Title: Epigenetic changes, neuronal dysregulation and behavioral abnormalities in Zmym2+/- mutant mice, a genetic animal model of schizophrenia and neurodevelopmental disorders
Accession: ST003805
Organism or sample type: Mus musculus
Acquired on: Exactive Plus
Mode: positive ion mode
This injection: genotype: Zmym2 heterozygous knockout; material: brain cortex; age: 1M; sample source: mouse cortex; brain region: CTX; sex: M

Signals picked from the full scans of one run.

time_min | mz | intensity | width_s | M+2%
9.16 | 376.342 | 1.0e5 | 3 | -
9.16 | 882.599 | 2.8e5 | 4 | -
9.16 | 900.570 | 1.8e5 | 2 | -
9.16 | 549.544 | 1.4e5 | 2 | -
9.16 | 874.488 | 1.2e5 | 3 | -
9.16 | 538.538 | 1.2e5 | 4 | -
9.17 | 864.573 | 2.7e5 | 3 | -
9.17 | 433.331 | 1.8e5 | 3 | -
9.17 | 584.524 | 1.2e5 | 2 | -
9.17 | 428.373 | 1.1e5 | 2 | -
9.17 | 256.263 | 1.1e5 | 3 | -
9.17 | 425.214 | 9.9e4 | 3 | -
9.17 | 453.430 | 8.0e4 | 2 | -
9.17 | 798.541 | 2.6e5 | 3 | -
9.17 | 615.495 | 2.3e5 | 3 | -
9.17 | 649.558 | 1.7e5 | 3 | -
9.17 | 834.089 | 1.4e5 | 2 | -
9.17 | 612.592 | 1.1e5 | 2 | -
9.17 | 893.560 | 3.2e5 | 2 | -
9.17 | 778.565 | 2.9e5 | 8 | -
9.17 | 881.560 | 1.9e5 | 2 | -
9.17 | 919.568 | 1.5e5 | 2 | -
9.17 | 824.554 | 1.5e5 | 2 | -
9.17 | 719.545 | 1.4e5 | 5 | -
9.17 | 555.535 | 1.4e5 | 2 | -
9.17 | 624.556 | 1.2e5 | 2 | -
9.17 | 329.159 | 1.2e5 | 5 | -
9.17 | 385.331 | 1.1e5 | 3 | -
9.17 | 430.888 | 1.0e5 | 2 | -
9.17 | 514.447 | 8.3e4 | 2 | -
9.17 | 484.436 | 7.5e4 | 3 | -
9.18 | 824.616 | 4.3e5 | 3 | -
9.18 | 450.357 | 4.0e5 | 4 | -
9.18 | 844.583 | 3.9e5 | 3 | -
9.18 | 756.551 | 3.3e5 | 3 | -
9.18 | 867.543 | 1.7e5 | 2 | -
9.18 | 846.592 | 1.6e5 | 1 | -
9.18 | 353.266 | 1.5e5 | 3 | -
9.18 | 689.510 | 1.5e5 | 3 | -
9.18 | 343.285 | 8.8e4 | 2 | -
